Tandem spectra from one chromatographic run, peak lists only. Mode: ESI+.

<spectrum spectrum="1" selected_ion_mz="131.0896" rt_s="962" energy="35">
<Mz>84.0813 85.0847 131.0896</Mz>
<rel_int>100 17 8</rel_int>
</spectrum>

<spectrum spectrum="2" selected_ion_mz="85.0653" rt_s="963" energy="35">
<Mz>55.0550 56.0503 57.0536 67.0549</Mz>
<rel_int>10 100 7 11</rel_int>
</spectrum>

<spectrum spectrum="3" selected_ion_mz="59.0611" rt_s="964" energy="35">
<Mz>59.0611</Mz>
<rel_int>100</rel_int>
</spectrum>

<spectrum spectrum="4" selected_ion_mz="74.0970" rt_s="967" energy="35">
<Mz>56.0502 62.3753 62.3769 62.3968 62.5142 63.6792 64.7684 64.8364 67.1886 69.4137 74.0971</Mz>
<rel_int>5 2 2 2 1 1 1 2 1 1 100</rel_int>
</spectrum>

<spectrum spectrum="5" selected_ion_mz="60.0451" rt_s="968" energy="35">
<Mz>59.0611 60.0451 60.0564 60.0582 60.0645 60.0815</Mz>
<rel_int>100 10 5 2 4 2</rel_int>
</spectrum>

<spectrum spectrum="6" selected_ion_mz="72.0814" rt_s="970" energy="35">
<Mz>55.0550 57.0580 62.3785 65.0650 65.1162 72.0814</Mz>
<rel_int>11 3 2 2 2 100</rel_int>
</spectrum>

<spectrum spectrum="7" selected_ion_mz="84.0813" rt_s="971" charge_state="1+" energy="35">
<Mz>55.0550 56.0502 67.0550 84.0813</Mz>
<rel_int>1 14 2 100</rel_int>
</spectrum>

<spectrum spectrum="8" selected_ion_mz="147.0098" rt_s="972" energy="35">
<Mz>84.0813 130.0864</Mz>
<rel_int>100 36</rel_int>
</spectrum>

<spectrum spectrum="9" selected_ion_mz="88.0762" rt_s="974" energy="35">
<Mz>60.0304 70.0658 72.0450 88.0762</Mz>
<rel_int>1 7 1 100</rel_int>
</spectrum>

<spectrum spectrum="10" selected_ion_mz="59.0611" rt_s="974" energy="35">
<Mz>59.0611</Mz>
<rel_int>100</rel_int>
</spectrum>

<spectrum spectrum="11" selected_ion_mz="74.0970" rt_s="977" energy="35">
<Mz>50.1811 50.9203 51.0566 55.8363 56.0503 58.8622 59.9277 60.0745 60.1325 60.2000 64.9346 67.2623 68.0186 74.0971</Mz>
<rel_int>1 1 1 1 2 2 1 2 1 1 1 1 1 100</rel_int>
</spectrum>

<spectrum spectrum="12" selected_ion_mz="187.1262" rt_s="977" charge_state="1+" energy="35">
<Mz>81.9437 84.0815 88.0222 116.9529 123.9406 169.0973 187.1265</Mz>
<rel_int>26 46 70 21 20 31 100</rel_int>
</spectrum>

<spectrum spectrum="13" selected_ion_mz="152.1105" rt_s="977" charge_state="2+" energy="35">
<Mz>56.1799 57.3539 60.0566 60.2906 64.3821 65.0520 67.0550 67.6542 70.0659 70.5849 73.3831 73.5048 84.0814 89.0604 113.0713 128.0816 173.1035 175.1190 175.4018 203.9571 205.7309 209.3376</Mz>
<rel_int>10 10 15 13 11 11 15 11 38 11 11 10 100 12 14 11 13 36 14 37 12 11</rel_int>
</spectrum>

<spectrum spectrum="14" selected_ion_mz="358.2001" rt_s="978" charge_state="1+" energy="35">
<Mz>191.0765 212.0950</Mz>
<rel_int>4 100</rel_int>
</spectrum>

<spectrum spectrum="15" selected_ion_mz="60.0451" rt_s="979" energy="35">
<Mz>59.0611 60.0451 60.0563 60.0581 60.0645 60.0815</Mz>
<rel_int>100 8 5 1 4 1</rel_int>
</spectrum>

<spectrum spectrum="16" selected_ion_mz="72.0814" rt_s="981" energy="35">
<Mz>51.7307 53.0859 55.0549 57.0581 61.9673 62.2103 63.8996 72.0814</Mz>
<rel_int>2 2 8 2 2 2 2 100</rel_int>
</spectrum>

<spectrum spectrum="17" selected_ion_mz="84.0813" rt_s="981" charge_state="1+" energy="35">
<Mz>55.0550 56.0503 67.0550 84.0813</Mz>
<rel_int>1 14 2 100</rel_int>
</spectrum>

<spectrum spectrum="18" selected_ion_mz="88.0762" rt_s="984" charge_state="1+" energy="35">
<Mz>56.0414 70.0658 72.0451 72.0814 88.0762</Mz>
<rel_int>1 8 1 1 100</rel_int>
</spectrum>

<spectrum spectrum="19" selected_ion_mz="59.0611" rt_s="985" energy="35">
<Mz>59.0611</Mz>
<rel_int>100</rel_int>
</spectrum>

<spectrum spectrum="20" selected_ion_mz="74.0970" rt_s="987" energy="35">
<Mz>50.0940 54.0542 55.9032 56.0381 58.0980 58.1039 60.2835 60.3170 60.3331 65.0712 65.1047 71.2623 74.0971</Mz>
<rel_int>1 1 1 1 2 1 2 1 1 1 1 1 100</rel_int>
</spectrum>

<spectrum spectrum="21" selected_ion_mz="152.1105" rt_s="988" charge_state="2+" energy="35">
<Mz>50.4562 54.1594 58.0940 58.2085 59.9905 60.0564 60.3705 60.3908 62.7149 67.8543 70.0658 76.8435 84.0813 113.0715 116.0709 129.1020 131.6786 138.9232 158.0927 175.1188 241.8298 282.7061</Mz>
<rel_int>8 8 8 10 9 10 8 8 8 9 37 8 100 9 17 10 8 8 13 40 8 8</rel_int>
</spectrum>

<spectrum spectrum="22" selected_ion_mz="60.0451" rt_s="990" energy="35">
<Mz>59.0611 60.0452 60.0564 60.0582 60.0645 60.0815</Mz>
<rel_int>100 8 5 2 4 1</rel_int>
</spectrum>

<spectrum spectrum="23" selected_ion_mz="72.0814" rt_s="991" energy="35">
<Mz>55.0550 57.0580 59.1600 60.0904 60.1096 60.1440 61.9166 69.1983 69.9839 72.0814</Mz>
<rel_int>10 5 2 2 2 2 2 2 2 100</rel_int>
</spectrum>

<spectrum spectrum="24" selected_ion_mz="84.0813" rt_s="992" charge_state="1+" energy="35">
<Mz>55.0550 56.0503 67.0548 82.0658 84.0813</Mz>
<rel_int>2 14 2 1 100</rel_int>
</spectrum>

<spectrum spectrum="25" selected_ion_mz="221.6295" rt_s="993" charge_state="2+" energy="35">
<Mz>58.0659 60.3498 62.0310 62.3288 62.3928 64.9418 70.0659 84.0449 96.8182 119.0494 124.9377 135.0444 154.0611 163.0387 175.1193 178.1227 192.1057 209.0921 221.6296 297.3618 359.8531 425.2260</Mz>
<rel_int>46 11 11 11 11 12 30 23 12 86 25 18 15 52 31 100 18 17 50 11 11 15</rel_int>
</spectrum>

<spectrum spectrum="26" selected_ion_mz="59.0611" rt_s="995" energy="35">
<Mz>59.0349 59.0611 59.0866</Mz>
<rel_int>1 100 1</rel_int>
</spectrum>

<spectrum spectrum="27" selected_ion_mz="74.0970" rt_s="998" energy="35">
<Mz>53.3261 56.0502 63.6083 70.2860 74.0971</Mz>
<rel_int>1 3 1 1 100</rel_int>
</spectrum>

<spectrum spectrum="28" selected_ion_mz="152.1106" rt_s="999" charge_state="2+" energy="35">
<Mz>59.0737 60.0564 60.3090 62.7619 64.9186 70.0658 75.0835 78.0337 80.3992 81.7280 84.0814 100.9394 112.0872 116.0707 117.1554 156.4144 157.1090 158.0919 164.9608 175.1191 204.4320 257.1787</Mz>
<rel_int>6 13 7 7 7 26 6 7 7 6 100 7 8 14 7 7 8 10 6 46 13 7</rel_int>
</spectrum>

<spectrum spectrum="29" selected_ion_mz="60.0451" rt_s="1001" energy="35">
<Mz>59.0348 59.0611 60.0451 60.0564 60.0582 60.0645 60.0815</Mz>
<rel_int>1 100 7 6 1 4 2</rel_int>
</spectrum>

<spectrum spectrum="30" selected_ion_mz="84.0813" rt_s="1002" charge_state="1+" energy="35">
<Mz>55.0550 56.0503 67.0550 84.0813</Mz>
<rel_int>2 13 1 100</rel_int>
</spectrum>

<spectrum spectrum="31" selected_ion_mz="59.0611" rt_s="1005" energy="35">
<Mz>58.0658 59.0611</Mz>
<rel_int>1 100</rel_int>
</spectrum>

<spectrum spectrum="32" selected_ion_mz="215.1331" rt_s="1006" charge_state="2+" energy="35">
<Mz>60.0563 98.0604 127.0866 154.0975 155.0814 156.0847 172.1079 197.1032 198.1062 215.1338</Mz>
<rel_int>4 3 11 5 100 14 3 18 3 19</rel_int>
</spectrum>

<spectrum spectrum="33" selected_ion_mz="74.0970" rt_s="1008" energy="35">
<Mz>52.3190 55.9461 55.9476 56.0502 57.0343 57.4520 57.7020 59.7690 63.8976 64.5660 66.3432 67.3091 67.3868 69.9663 74.0971</Mz>
<rel_int>1 2 1 3 1 1 1 2 1 1 1 1 1 1 100</rel_int>
</spectrum>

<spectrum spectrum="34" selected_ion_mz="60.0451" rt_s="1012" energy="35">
<Mz>59.0611 59.0870 60.0451 60.0564 60.0644 60.0815</Mz>
<rel_int>100 1 9 6 4 1</rel_int>
</spectrum>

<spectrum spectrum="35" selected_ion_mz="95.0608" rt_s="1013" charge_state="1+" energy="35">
<Mz>55.5742 55.7850 55.8259 62.1753 64.6373 64.6733 68.0502 80.0375 92.3329 95.0608</Mz>
<rel_int>3 2 2 3 3 2 6 3 2 100</rel_int>
</spectrum>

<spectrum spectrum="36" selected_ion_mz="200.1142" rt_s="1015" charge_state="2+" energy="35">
<Mz>50.1481 53.6772 59.6374 64.4348 68.8122 74.0971 81.4565 84.0814 105.2450 111.2997 113.0713 115.3913 122.0544 129.1023 141.0658 158.0928 161.3934 165.2824 183.0877 196.1452 200.1142 215.1257</Mz>
<rel_int>6 6 6 6 6 21 7 10 5 6 6 6 6 7 79 11 5 6 44 6 100 6</rel_int>
</spectrum>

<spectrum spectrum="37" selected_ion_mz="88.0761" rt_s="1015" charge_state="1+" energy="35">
<Mz>59.9124 70.0658 72.0450 88.0762</Mz>
<rel_int>1 7 1 100</rel_int>
</spectrum>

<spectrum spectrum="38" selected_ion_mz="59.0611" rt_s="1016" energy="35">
<Mz>59.0353 59.0611</Mz>
<rel_int>1 100</rel_int>
</spectrum>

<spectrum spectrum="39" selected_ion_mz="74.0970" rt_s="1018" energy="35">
<Mz>52.0004 56.0503 64.6264 64.6967 65.0119 70.6760 74.0971</Mz>
<rel_int>1 3 1 1 1 1 100</rel_int>
</spectrum>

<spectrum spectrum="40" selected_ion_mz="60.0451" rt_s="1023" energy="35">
<Mz>59.0611 60.0452 60.0564 60.0582 60.0645 60.0815</Mz>
<rel_int>100 8 5 2 4 1</rel_int>
</spectrum>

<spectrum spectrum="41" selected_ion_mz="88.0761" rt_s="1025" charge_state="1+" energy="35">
<Mz>60.0171 70.0658 72.0450 82.0415 88.0762</Mz>
<rel_int>1 7 2 1 100</rel_int>
</spectrum>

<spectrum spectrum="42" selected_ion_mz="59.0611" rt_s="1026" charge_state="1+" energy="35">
<Mz>59.0350 59.0611 59.0865</Mz>
<rel_int>1 100 1</rel_int>
</spectrum>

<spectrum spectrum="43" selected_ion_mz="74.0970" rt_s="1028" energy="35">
<Mz>50.2060 52.0009 55.8500 56.0503 57.9376 57.9677 58.0500 60.1607 62.4781 62.4952 74.0971</Mz>
<rel_int>1 1 1 3 1 1 1 1 1 1 100</rel_int>
</spectrum>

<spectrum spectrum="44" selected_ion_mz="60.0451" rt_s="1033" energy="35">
<Mz>59.0611 60.0451 60.0563 60.0581 60.0645 60.0815</Mz>
<rel_int>100 8 6 1 4 2</rel_int>
</spectrum>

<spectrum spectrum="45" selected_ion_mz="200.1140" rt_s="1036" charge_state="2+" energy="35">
<Mz>57.1193 59.5848 60.0563 70.0658 74.0970 84.0813 98.0603 99.0192 100.0761 111.9769 113.0711 122.5866 140.0823 141.0658 144.3488 158.0922 183.0878 200.1141 202.3203 210.9351 370.8976 380.4701</Mz>
<rel_int>2 3 4 4 9 3 3 2 3 2 3 2 3 66 2 10 44 100 2 3 3 2</rel_int>
</spectrum>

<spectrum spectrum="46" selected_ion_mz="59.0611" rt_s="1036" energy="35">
<Mz>58.0658 59.0611</Mz>
<rel_int>1 100</rel_int>
</spectrum>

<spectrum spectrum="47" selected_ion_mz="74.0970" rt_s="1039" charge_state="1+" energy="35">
<Mz>54.1304 56.0502 56.1500 58.2289 58.2489 58.3089 60.4982 60.9154 64.9579 65.3020 65.3869 74.0971</Mz>
<rel_int>1 2 1 2 1 1 1 1 1 1 1 100</rel_int>
</spectrum>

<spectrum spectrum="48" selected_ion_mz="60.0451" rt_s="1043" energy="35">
<Mz>59.0611 60.0452 60.0564 60.0581 60.0645 60.0815</Mz>
<rel_int>100 7 6 1 4 1</rel_int>
</spectrum>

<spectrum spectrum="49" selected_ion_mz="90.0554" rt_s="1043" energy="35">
<Mz>71.0691 72.0451 72.0815</Mz>
<rel_int>10 36 100</rel_int>
</spectrum>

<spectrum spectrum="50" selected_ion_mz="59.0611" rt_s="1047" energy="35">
<Mz>59.0611 59.0865</Mz>
<rel_int>100 1</rel_int>
</spectrum>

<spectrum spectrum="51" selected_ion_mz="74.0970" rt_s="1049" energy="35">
<Mz>52.1461 54.7119 56.0503 58.2178 58.2475 58.2661 58.2714 58.2729 59.7442 60.4185 60.4427 60.4676 60.4713 60.4872 60.4947 62.8439 66.2160 67.9423 74.0971</Mz>
<rel_int>1 1 3 1 1 2 2 1 1 1 2 2 1 1 1 2 1 1 100</rel_int>
</spectrum>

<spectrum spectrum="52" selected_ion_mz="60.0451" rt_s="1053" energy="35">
<Mz>52.0808 53.9429 60.0452</Mz>
<rel_int>7 6 100</rel_int>
</spectrum>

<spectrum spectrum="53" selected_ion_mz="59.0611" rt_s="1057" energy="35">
<Mz>59.0611</Mz>
<rel_int>100</rel_int>
</spectrum>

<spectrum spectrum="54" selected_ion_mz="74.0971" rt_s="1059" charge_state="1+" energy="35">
<Mz>56.0502 56.1340 56.5847 58.2382 60.4605 60.4729 67.8627 74.0971</Mz>
<rel_int>3 1 1 1 1 1 1 100</rel_int>
</spectrum>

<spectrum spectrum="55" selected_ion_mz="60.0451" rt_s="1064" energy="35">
<Mz>59.0300 59.0611 60.0451 60.0564 60.0581 60.0644 60.0816</Mz>
<rel_int>1 100 8 6 1 3 2</rel_int>
</spectrum>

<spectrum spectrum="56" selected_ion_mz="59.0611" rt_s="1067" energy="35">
<Mz>59.0349 59.0611 59.0867</Mz>
<rel_int>1 100 1</rel_int>
</spectrum>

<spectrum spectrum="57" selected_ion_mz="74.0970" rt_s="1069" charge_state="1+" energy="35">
<Mz>50.1678 50.8590 55.8844 56.0503 57.9343 58.0073 62.3022 67.5704 70.5599 74.0971</Mz>
<rel_int>1 1 1 4 1 1 1 1 1 100</rel_int>
</spectrum>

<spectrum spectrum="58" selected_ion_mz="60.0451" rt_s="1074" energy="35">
<Mz>55.9872 60.0451</Mz>
<rel_int>6 100</rel_int>
</spectrum>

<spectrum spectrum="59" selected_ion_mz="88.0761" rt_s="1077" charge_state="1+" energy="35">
<Mz>64.9399 70.0658 72.0451 72.9712 88.0763</Mz>
<rel_int>1 7 1 1 100</rel_int>
</spectrum>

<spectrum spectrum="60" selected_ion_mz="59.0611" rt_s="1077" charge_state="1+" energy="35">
<Mz>59.0611</Mz>
<rel_int>100</rel_int>
</spectrum>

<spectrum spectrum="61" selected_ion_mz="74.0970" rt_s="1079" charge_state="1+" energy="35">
<Mz>51.3882 56.0503 57.1470 57.4669 59.6591 61.9770 62.0213 62.1782 71.7541 72.4592 74.0971</Mz>
<rel_int>1 2 1 1 1 1 1 1 1 1 100</rel_int>
</spectrum>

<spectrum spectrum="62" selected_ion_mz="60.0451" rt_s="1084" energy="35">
<Mz>59.0611 59.8937 60.0451 60.0564 60.0645 60.0815</Mz>
<rel_int>100 1 9 6 5 2</rel_int>
</spectrum>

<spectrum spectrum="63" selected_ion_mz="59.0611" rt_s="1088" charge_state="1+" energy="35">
<Mz>59.0346 59.0611 59.0868</Mz>
<rel_int>1 100 1</rel_int>
</spectrum>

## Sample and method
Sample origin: Bacteroides thetaiotaomicron
Acquired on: Thermo Q-Exactive HF
Study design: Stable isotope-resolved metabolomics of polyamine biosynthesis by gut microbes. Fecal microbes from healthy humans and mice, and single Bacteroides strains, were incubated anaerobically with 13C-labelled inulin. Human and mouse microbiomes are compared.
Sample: treatment: 13C-labelled inulin tracer; strain: ATCC 29148; method: HILIC-HRMS; time: 24 h; material: microbial cells
Study: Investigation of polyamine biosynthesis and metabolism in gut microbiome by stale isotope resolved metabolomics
